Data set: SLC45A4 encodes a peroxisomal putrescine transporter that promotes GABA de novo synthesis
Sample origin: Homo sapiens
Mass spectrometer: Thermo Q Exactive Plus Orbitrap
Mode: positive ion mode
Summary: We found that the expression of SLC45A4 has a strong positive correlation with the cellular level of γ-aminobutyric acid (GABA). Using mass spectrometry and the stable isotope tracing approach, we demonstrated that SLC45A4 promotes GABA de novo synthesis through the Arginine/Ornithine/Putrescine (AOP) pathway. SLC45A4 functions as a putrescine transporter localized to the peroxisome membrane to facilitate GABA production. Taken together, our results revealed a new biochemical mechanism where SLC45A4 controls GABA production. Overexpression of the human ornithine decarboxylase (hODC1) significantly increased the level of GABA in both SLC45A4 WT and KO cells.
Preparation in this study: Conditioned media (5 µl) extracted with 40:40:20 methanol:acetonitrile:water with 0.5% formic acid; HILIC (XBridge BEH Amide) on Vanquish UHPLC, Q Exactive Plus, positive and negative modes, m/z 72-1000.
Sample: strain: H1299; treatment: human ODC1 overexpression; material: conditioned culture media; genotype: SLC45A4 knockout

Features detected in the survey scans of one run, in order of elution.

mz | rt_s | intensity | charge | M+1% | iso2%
123.081 | 271 | 4.5e4 | - | - | -
158.118 | 272 | 1.2e5 | - | - | -
235.118 | 272 | 8.5e4 | - | - | -
155.118 | 272 | 6.6e4 | - | - | -
115.076 | 272 | 6.4e4 | - | - | -
130.061 | 272 | 6.1e4 | - | - | -
168.138 | 272 | 5.5e4 | - | - | -
107.071 | 272 | 5.4e4 | - | - | -
184.133 | 272 | 5.3e4 | - | - | -
680.480 | 272 | 5.0e4 | - | - | -
296.171 | 272 | 4.9e4 | - | - | -
175.097 | 272 | 4.5e4 | - | - | -
210.113 | 272 | 4.5e4 | - | - | -
252.171 | 272 | 7.3e4 | - | - | -
175.108 | 272 | 6.2e4 | - | - | -
188.128 | 272 | 6.2e4 | - | - | -
174.149 | 272 | 6.0e4 | - | - | -
181.134 | 272 | 6.0e4 | - | - | -
140.046 | 272 | 5.7e4 | - | - | -
200.128 | 272 | 1.2e5 | - | - | -
157.050 | 272 | 9.8e4 | - | - | -
126.092 | 272 | 4.9e4 | - | - | -
253.128 | 273 | 2.4e5 | - | - | -
226.144 | 273 | 8.5e4 | - | - | -
152.071 | 273 | 6.6e4 | - | - | -
179.118 | 273 | 6.3e4 | - | - | -
295.159 | 273 | 4.8e4 | - | - | -
379.070 | 273 | 4.7e4 | - | - | -
278.212 | 273 | 6.1e4 | - | - | -
323.197 | 273 | 5.6e4 | - | - | -
244.998 | 273 | 8.6e4 | - | - | -
488.395 | 273 | 5.3e4 | - | - | -
544.904 | 274 | 6.1e4 | - | - | -
186.113 | 274 | 5.9e4 | - | - | -
301.213 | 274 | 7.6e4 | - | - | -
161.081 | 274 | 4.6e4 | - | - | -
538.896 | 274 | 3.0e5 | 1 | 13 | -
357.088 | 274 | 2.1e5 | - | - | -
562.895 | 274 | 1.3e5 | - | - | -
567.901 | 274 | 9.2e4 | - | - | -
